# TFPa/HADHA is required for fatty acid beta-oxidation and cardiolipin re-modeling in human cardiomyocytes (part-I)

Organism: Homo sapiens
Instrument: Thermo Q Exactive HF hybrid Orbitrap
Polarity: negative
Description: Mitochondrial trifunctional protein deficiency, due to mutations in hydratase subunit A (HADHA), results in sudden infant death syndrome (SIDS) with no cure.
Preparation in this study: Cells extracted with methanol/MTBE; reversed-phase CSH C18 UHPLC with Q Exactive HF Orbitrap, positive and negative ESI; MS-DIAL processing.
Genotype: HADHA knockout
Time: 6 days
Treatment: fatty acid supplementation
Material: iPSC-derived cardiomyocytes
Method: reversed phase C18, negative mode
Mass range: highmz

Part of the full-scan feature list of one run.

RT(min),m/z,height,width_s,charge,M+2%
4.37,1624.0295,3.9e4,3,1,66
4.37,1509.0102,2.9e4,3,1,54
4.37,1375.7327,2.4e4,3,1,30
4.37,1389.7476,2.3e4,2,1,30
4.37,1991.2508,2.1e4,2,1,108
4.37,1383.7319,1.8e4,2,1,-
4.37,1629.0576,1.7e4,3,1,-
4.37,1293.7298,1.0e5,3,1,28
4.37,1776.0584,3.2e4,2,1,55
4.37,1582.1266,3.0e4,2,1,-
4.37,1283.7026,2.7e4,3,1,-
4.37,1385.7252,2.4e4,3,1,45
4.37,1323.7137,2.4e4,3,1,34
4.37,1602.0754,1.8e4,2,1,-
4.38,1247.7243,4.4e4,3,1,46
4.38,1547.0192,2.1e4,2,1,33
4.38,1765.0534,5.0e4,4,1,104
4.38,1779.0949,2.2e4,1,-,-
4.38,1743.0662,1.1e5,2,-,-
4.38,1826.0748,3.5e4,1,1,51
4.38,1508.0028,3.4e4,3,-,-
4.38,1592.0812,2.9e4,3,-,-
4.38,1257.7830,2.7e4,3,1,38
4.38,1600.0950,2.2e4,3,-,-
4.38,1842.0467,2.0e4,1,1,-
4.38,1619.0126,1.8e4,1,-,-
4.38,1759.0336,1.7e4,1,-,-
4.39,1597.0453,6.1e4,2,1,-
4.39,1679.0831,2.1e4,2,1,-
4.39,1854.0715,1.9e4,1,-,-
4.40,1876.0860,1.0e5,2,1,-
4.40,1870.0682,9.6e4,3,-,-
4.40,1716.1293,4.0e4,3,-,-
4.40,1733.1075,3.9e4,5,-,-
4.40,1625.0794,2.4e4,2,-,-
4.40,1279.9975,1.8e4,11,-,-
4.41,1736.1224,5.9e4,3,-,-
4.41,1669.0510,1.1e5,3,-,-
4.41,1810.0545,4.1e4,5,1,-
4.41,1599.0551,3.7e4,2,-,-
